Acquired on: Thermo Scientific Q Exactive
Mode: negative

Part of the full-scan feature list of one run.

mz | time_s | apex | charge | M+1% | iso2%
279.124 | 149 | 3.3e4 | - | - | -
153.092 | 150 | 2.7e4 | - | - | -
241.057 | 151 | 6.0e4 | - | - | -
183.066 | 151 | 3.2e4 | - | - | -
283.192 | 151 | 2.9e4 | - | - | -
284.083 | 152 | 5.8e4 | - | - | -
110.036 | 152 | 5.4e4 | - | - | -
266.078 | 152 | 5.4e4 | - | - | -
239.129 | 152 | 5.4e4 | - | - | -
633.505 | 152 | 4.9e4 | - | - | -
164.035 | 152 | 4.1e4 | - | - | -
391.052 | 152 | 3.5e4 | - | - | -
116.921 | 153 | 5.4e4 | - | - | -
144.067 | 153 | 4.8e4 | - | - | -
395.245 | 153 | 4.8e4 | - | - | -
180.030 | 153 | 4.7e4 | - | - | -
167.071 | 153 | 4.0e4 | - | - | -
99.926 | 153 | 5.4e4 | - | - | -
459.202 | 153 | 4.8e4 | - | - | -
87.020 | 153 | 3.9e4 | - | - | -
722.599 | 153 | 1.8e4 | - | - | -
172.106 | 154 | 4.2e4 | - | - | -
121.072 | 154 | 4.1e4 | - | - | -
447.333 | 154 | 4.0e4 | - | - | -
135.031 | 154 | 4.0e4 | - | - | -
639.503 | 154 | 3.9e4 | - | - | -
95.952 | 154 | 3.9e4 | - | - | -
269.140 | 154 | 5.0e4 | - | - | -
713.576 | 154 | 4.6e4 | - | - | -
340.203 | 154 | 4.6e4 | - | - | -
195.139 | 154 | 4.2e4 | - | - | -
216.880 | 154 | 4.2e4 | - | - | -
283.419 | 154 | 4.0e4 | - | - | -
223.082 | 154 | 3.9e4 | - | - | -
113.049 | 154 | 3.6e4 | - | - | -
224.028 | 154 | 3.3e4 | - | - | -
374.015 | 154 | 3.3e4 | - | - | -
196.025 | 155 | 5.6e4 | - | - | -
116.074 | 155 | 5.6e4 | - | - | -
131.035 | 155 | 5.6e4 | - | - | -
255.365 | 155 | 5.5e4 | - | - | -
120.987 | 155 | 4.8e4 | - | - | -
149.024 | 155 | 4.6e4 | - | - | -
327.233 | 155 | 4.5e4 | - | - | -
112.040 | 155 | 4.5e4 | - | - | -
112.014 | 155 | 4.1e4 | - | - | -
111.045 | 155 | 3.7e4 | - | - | -
180.041 | 155 | 2.9e4 | - | - | -
130.051 | 156 | 4.8e4 | - | - | -
149.009 | 156 | 4.5e4 | - | - | -
108.022 | 156 | 4.0e4 | - | - | -
92.975 | 156 | 3.6e4 | - | - | -
135.945 | 156 | 3.2e4 | - | - | -
416.022 | 156 | 3.1e4 | - | - | -
125.024 | 156 | 2.9e4 | - | - | -
150.056 | 156 | 2.8e4 | - | - | -
158.912 | 156 | 5.9e4 | - | - | -
299.202 | 156 | 4.9e4 | - | - | -
685.544 | 156 | 4.5e4 | - | - | -
234.158 | 156 | 4.5e4 | - | - | -
253.093 | 156 | 4.4e4 | - | - | -
87.003 | 156 | 4.3e4 | - | - | -
415.288 | 156 | 4.2e4 | - | - | -
123.009 | 156 | 4.1e4 | - | - | -
499.278 | 156 | 3.8e4 | - | - | -
285.207 | 156 | 2.9e4 | - | - | -
192.067 | 156 | 2.7e4 | - | - | -
140.035 | 156 | 2.6e4 | - | - | -
266.075 | 156 | 2.4e4 | - | - | -
82.041 | 156 | 2.3e4 | - | - | -
107.036 | 157 | 5.4e4 | - | - | -
126.056 | 157 | 5.2e4 | - | - | -
197.082 | 157 | 3.8e4 | - | - | -
124.052 | 157 | 3.6e4 | - | - | -
299.075 | 157 | 3.5e4 | - | - | -
237.950 | 157 | 3.0e4 | - | - | -
181.087 | 157 | 3.0e4 | - | - | -
187.134 | 157 | 2.9e4 | - | - | -
119.976 | 157 | 2.6e4 | - | - | -
229.145 | 157 | 2.6e4 | - | - | -
120.988 | 157 | 2.3e4 | - | - | -
124.040 | 157 | 5.2e4 | - | - | -
128.018 | 157 | 5.1e4 | - | - | -
100.934 | 157 | 4.5e4 | - | - | -
158.082 | 157 | 4.4e4 | - | - | -
295.228 | 157 | 3.9e4 | - | - | -
91.029 | 157 | 3.4e4 | - | - | -
132.923 | 157 | 3.0e4 | - | - | -
422.230 | 157 | 2.8e4 | - | - | -
225.008 | 157 | 2.3e4 | - | - | -
393.303 | 157 | 2.2e4 | - | - | -
149.047 | 158 | 5.8e4 | - | - | -
299.027 | 158 | 5.3e4 | - | - | -
160.911 | 158 | 5.1e4 | - | - | -
169.051 | 158 | 4.1e4 | - | - | -
179.071 | 158 | 3.5e4 | - | - | -
130.059 | 158 | 3.4e4 | - | - | -
109.029 | 158 | 3.2e4 | - | - | -
153.031 | 158 | 3.1e4 | - | - | -
125.061 | 158 | 3.0e4 | - | - | -
153.056 | 158 | 2.2e4 | - | - | -
214.880 | 158 | 5.9e4 | - | - | -
171.020 | 158 | 4.8e4 | - | - | -
326.111 | 158 | 4.6e4 | - | - | -
135.051 | 158 | 4.1e4 | - | - | -
216.880 | 158 | 3.1e4 | - | - | -
125.900 | 158 | 3.0e4 | - | - | -
117.003 | 158 | 2.2e4 | - | - | -
181.992 | 159 | 3.4e4 | - | - | -
158.939 | 159 | 3.1e4 | - | - | -
151.051 | 159 | 2.3e4 | - | - | -
177.040 | 159 | 2.1e4 | - | - | -
267.233 | 159 | 2.0e4 | - | - | -
118.030 | 160 | 4.9e4 | - | - | -
72.993 | 160 | 4.8e4 | - | - | -
124.004 | 160 | 2.9e4 | - | - | -
359.208 | 160 | 2.2e4 | - | - | -
89.044 | 160 | 2.2e4 | - | - | -
160.954 | 160 | 3.9e4 | - | - | -
217.042 | 160 | 2.9e4 | - | - | -
140.986 | 160 | 2.8e4 | - | - | -
475.290 | 160 | 2.7e4 | - | - | -
593.224 | 160 | 2.6e4 | - | - | -
117.004 | 160 | 2.5e4 | - | - | -
117.929 | 161 | 2.9e4 | - | - | -
141.031 | 161 | 2.6e4 | - | - | -
421.876 | 161 | 2.0e4 | - | - | -
197.020 | 161 | 4.4e4 | - | - | -
401.040 | 162 | 3.2e4 | - | - | -
222.077 | 163 | 1.6e4 | - | - | -
102.020 | 163 | 5.0e4 | - | - | -
112.999 | 163 | 4.8e4 | - | - | -
215.093 | 163 | 3.8e4 | - | - | -
173.045 | 163 | 3.2e4 | - | - | -
112.015 | 163 | 3.0e4 | - | - | -
83.050 | 163 | 3.0e4 | - | - | -
335.902 | 163 | 2.4e4 | - | - | -
191.056 | 163 | 2.2e4 | - | - | -
124.984 | 164 | 5.1e4 | - | - | -
187.061 | 164 | 3.8e4 | - | - | -
213.077 | 164 | 2.4e4 | - | - | -
199.061 | 164 | 2.3e4 | - | - | -
353.200 | 164 | 2.0e4 | - | - | -
167.035 | 164 | 1.6e4 | - | - | -
600.492 | 164 | 1.6e4 | - | - | -
136.892 | 164 | 2.8e4 | - | - | -
168.103 | 164 | 1.8e4 | - | - | -
132.057 | 165 | 4.0e4 | - | - | -
121.072 | 165 | 3.0e4 | - | - | -
123.045 | 165 | 2.5e4 | - | - | -
269.140 | 165 | 2.3e4 | - | - | -
140.035 | 165 | 1.8e4 | - | - | -
396.348 | 165 | 1.4e4 | - | - | -
147.020 | 165 | 2.1e4 | - | - | -
257.925 | 165 | 1.8e4 | - | - | -
112.089 | 166 | 3.6e4 | - | - | -
183.139 | 166 | 1.7e4 | - | - | -
231.944 | 166 | 1.7e4 | - | - | -
203.056 | 166 | 1.7e4 | - | - | -
357.938 | 167 | 3.2e4 | - | - | -
213.113 | 167 | 2.1e4 | - | - | -
225.150 | 167 | 1.8e4 | - | - | -
231.087 | 167 | 1.6e4 | - | - | -
155.046 | 167 | 1.8e4 | - | - | -
189.077 | 167 | 1.8e4 | - | - | -
182.046 | 167 | 1.7e4 | - | - | -
164.072 | 168 | 3.3e4 | - | - | -
222.991 | 168 | 2.0e4 | - | - | -
249.150 | 168 | 1.9e4 | - | - | -
247.892 | 168 | 1.8e4 | - | - | -
195.906 | 168 | 2.2e4 | - | - | -
117.004 | 168 | 2.0e4 | - | - | -
252.930 | 168 | 1.8e4 | - | - | -
257.936 | 168 | 1.7e4 | - | - | -
267.233 | 168 | 1.7e4 | - | - | -
283.932 | 168 | 1.2e4 | - | - | -
211.098 | 168 | 1.1e4 | - | - | -
243.160 | 169 | 2.0e4 | - | - | -
114.058 | 169 | 1.2e4 | - | - | -
155.035 | 170 | 2.0e4 | - | - | -
226.145 | 170 | 1.9e4 | - | - | -
358.881 | 170 | 1.6e4 | - | - | -
146.909 | 170 | 1.2e4 | - | - | -
239.033 | 170 | 2.0e4 | - | - | -
229.145 | 170 | 1.6e4 | - | - | -
126.020 | 170 | 1.4e4 | - | - | -
117.003 | 171 | 2.0e4 | - | - | -
242.104 | 171 | 1.2e4 | - | - | -
254.961 | 172 | 4.9e4 | - | - | -
90.971 | 172 | 4.5e4 | - | - | -
125.899 | 172 | 2.7e4 | - | - | -
132.868 | 172 | 2.2e4 | - | - | -
273.917 | 172 | 2.0e4 | - | - | -
118.970 | 172 | 1.9e4 | - | - | -
149.001 | 172 | 1.8e4 | - | - | -
197.049 | 172 | 1.6e4 | - | - | -
178.051 | 172 | 1.4e4 | - | - | -
132.982 | 172 | 5.7e4 | - | - | -
116.973 | 172 | 4.9e4 | - | - | -
249.956 | 172 | 3.2e4 | - | - | -
